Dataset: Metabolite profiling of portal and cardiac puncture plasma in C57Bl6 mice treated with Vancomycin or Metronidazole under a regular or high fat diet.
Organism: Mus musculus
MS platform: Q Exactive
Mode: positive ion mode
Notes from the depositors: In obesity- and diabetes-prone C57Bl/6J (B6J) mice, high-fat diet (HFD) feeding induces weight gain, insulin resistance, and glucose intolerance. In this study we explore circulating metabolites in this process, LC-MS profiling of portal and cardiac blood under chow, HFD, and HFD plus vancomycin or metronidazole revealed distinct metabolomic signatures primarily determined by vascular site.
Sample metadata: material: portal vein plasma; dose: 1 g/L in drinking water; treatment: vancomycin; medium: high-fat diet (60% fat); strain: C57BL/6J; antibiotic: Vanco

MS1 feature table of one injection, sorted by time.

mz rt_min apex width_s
196.132 1.76 1.5e5 3
318.189 1.77 9.7e5 4
311.181 1.77 8.3e5 4
357.261 1.77 6.2e5 3
181.121 1.77 5.2e5 5
139.111 1.77 5.1e5 5
242.173 1.77 4.8e5 2
306.225 1.77 4.4e5 3
216.158 1.77 4.0e5 4
307.188 1.77 3.9e5 3
297.131 1.77 3.9e5 7
255.194 1.77 3.5e5 3
333.188 1.77 3.4e5 2
124.111 1.77 2.2e5 4
625.261 1.77 2.1e5 2
316.209 1.77 1.8e5 3
334.256 1.77 1.8e5 2
218.137 1.77 2.2e6 5
350.215 1.77 1.1e6 3
315.178 1.77 1.1e6 5
228.158 1.77 8.9e5 4
392.261 1.77 8.7e5 2
304.173 1.77 8.6e5 5
329.147 1.77 7.9e5 4
364.194 1.77 7.7e5 3
203.127 1.77 6.0e5 3
185.128 1.77 4.8e5 2
249.147 1.77 4.4e5 6
210.148 1.77 4.1e5 3
375.271 1.77 3.9e5 2
627.240 1.77 3.0e5 3
115.075 1.77 2.9e5 3
101.059 1.77 2.8e5 5
314.202 1.77 2.7e5 6
350.178 1.77 2.6e5 3
290.157 1.77 2.6e5 3
372.244 1.77 2.6e5 3
286.199 1.77 2.4e5 5
469.238 1.78 1.9e6 3
641.255 1.78 8.0e5 5
409.180 1.78 5.5e5 5
83.084 1.78 3.8e5 2
365.191 1.78 3.7e5 3
263.162 1.78 2.8e5 3
279.193 1.78 2.5e5 6
521.509 1.78 1.8e5 2
420.228 1.78 1.8e5 2
390.208 1.78 1.5e6 3
320.241 1.78 1.5e6 3
313.139 1.78 1.4e6 1
455.222 1.78 1.2e6 3
232.153 1.78 1.1e6 5
221.152 1.78 7.7e5 5
109.101 1.78 6.8e5 6
221.116 1.78 6.7e5 4
347.167 1.78 4.5e5 3
144.981 1.78 3.9e5 2
298.199 1.78 3.7e5 3
226.106 1.78 3.7e5 3
473.272 1.78 3.6e5 3
418.285 1.78 3.3e5 3
168.101 1.78 2.4e5 2
121.100 1.78 2.3e5 5
263.126 1.78 2.2e5 6
241.178 1.79 2.4e6 5
399.248 1.79 2.1e6 2
329.193 1.79 1.2e6 5
281.172 1.79 7.5e5 5
301.162 1.79 7.0e5 4
378.246 1.79 6.4e5 5
107.085 1.79 5.3e5 5
508.309 1.79 4.1e5 3
395.165 1.79 4.0e5 3
341.230 1.79 2.9e5 3
513.264 1.79 2.2e5 2
71.225 1.79 1.6e5 2
387.199 1.79 2.3e6 5
276.215 1.79 1.4e6 4
313.198 1.79 1.4e6 7
538.516 1.79 1.3e6 2
376.193 1.79 8.8e5 3
419.225 1.79 8.4e5 3
97.101 1.79 7.5e5 4
219.100 1.79 4.6e5 3
323.181 1.79 4.3e5 3
370.105 1.79 4.0e5 2
284.192 1.79 3.0e5 2
369.187 1.79 2.8e5 3
333.152 1.79 2.8e5 1
238.114 1.79 2.6e5 3
639.831 1.79 1.9e5 2
383.238 1.80 1.6e6 3
269.127 1.80 7.7e5 3
402.218 1.80 6.4e5 3
287.147 1.80 6.1e5 6
406.313 1.80 5.2e5 3
265.142 1.80 4.6e5 8
520.506 1.80 4.5e5 2
344.204 1.80 4.2e5 3
336.199 1.80 3.6e5 3
359.240 1.80 3.2e5 3
240.121 1.80 3.0e5 3
351.175 1.80 2.3e5 3
256.153 1.80 1.8e6 5
254.137 1.80 1.3e6 3
225.147 1.80 1.3e6 6
347.240 1.80 1.2e6 3
441.207 1.80 1.0e6 3
143.106 1.80 6.2e5 4
476.282 1.80 4.6e5 2
268.153 1.80 3.8e5 5
491.282 1.80 3.7e5 2
362.178 1.80 3.3e5 3
284.184 1.80 3.3e5 6
262.036 1.80 2.4e5 4
330.197 1.80 2.3e5 3
422.235 1.80 2.3e6 4
135.080 1.80 2.1e6 5
157.085 1.80 2.0e6 3
278.194 1.80 1.7e6 3
237.111 1.80 1.3e6 4
155.106 1.80 1.3e6 14
283.150 1.80 1.2e6 3
260.184 1.80 8.9e5 3
227.163 1.80 8.8e5 6
185.116 1.80 7.1e5 6
322.183 1.80 3.9e5 3
184.985 1.80 3.8e5 2
83.060 1.80 3.3e5 4
330.188 1.80 2.9e5 5
146.059 1.80 2.8e5 2
437.191 1.81 1.9e6 3
339.343 1.81 9.0e5 3
309.165 1.81 8.2e5 2
285.092 1.81 7.7e5 3
191.142 1.81 6.7e5 4
397.198 1.81 6.6e5 3
282.168 1.81 4.2e5 4
131.533 1.81 3.9e5 2
293.172 1.81 3.4e5 4
258.132 1.81 3.0e5 2
111.020 1.81 3.0e5 2
286.096 1.81 2.6e5 2
480.210 1.81 2.3e5 5
245.173 1.81 1.3e6 3
299.183 1.81 1.2e6 8
270.168 1.81 8.4e5 6
295.115 1.81 6.7e5 3
332.241 1.81 5.5e5 6
202.114 1.81 4.8e5 3
235.131 1.81 4.0e5 11
202.143 1.81 3.9e5 2
369.222 1.81 3.2e5 2
254.210 1.81 3.0e5 3
159.954 1.81 2.8e5 8
348.244 1.81 2.0e5 3
136.021 1.82 1.7e6 3
175.096 1.82 5.8e5 2
193.121 1.82 5.7e5 8
251.126 1.82 5.1e5 3
347.204 1.82 3.5e5 9
192.150 1.82 3.0e5 2
316.173 1.82 3.0e5 2
284.293 1.82 2.6e5 2
209.152 1.82 1.1e6 4
267.157 1.82 8.3e5 8
405.208 1.82 7.8e5 6
427.191 1.82 6.7e5 3
167.106 1.82 5.6e5 10
173.132 1.82 3.8e5 3
249.157 1.82 3.3e5 3
211.168 1.82 3.1e5 2
611.245 1.82 3.0e5 3
262.199 1.82 3.0e5 3
193.158 1.82 2.6e5 2
374.186 1.82 2.3e5 2
73.544 1.82 2.3e5 1
378.282 1.83 2.1e6 3
286.163 1.83 1.5e6 4
198.184 1.83 1.3e6 4
208.168 1.83 1.2e6 3
445.240 1.83 4.4e5 3
302.194 1.83 3.1e5 5
163.147 1.83 2.9e5 2
78.802 1.83 2.3e5 2
293.133 1.83 8.0e5 3
209.176 1.83 5.6e5 3
161.080 1.83 2.6e5 2
556.526 1.83 2.6e5 3
314.193 1.83 2.6e5 3
350.251 1.84 2.2e6 6
387.190 1.84 1.8e6 3
373.183 1.84 1.1e6 5
211.132 1.84 1.1e6 8
480.277 1.84 4.1e5 3
73.264 1.84 3.2e5 2
237.183 1.84 2.8e5 3
413.175 1.84 2.8e5 2
253.142 1.84 2.3e6 5
404.204 1.84 2.3e6 3
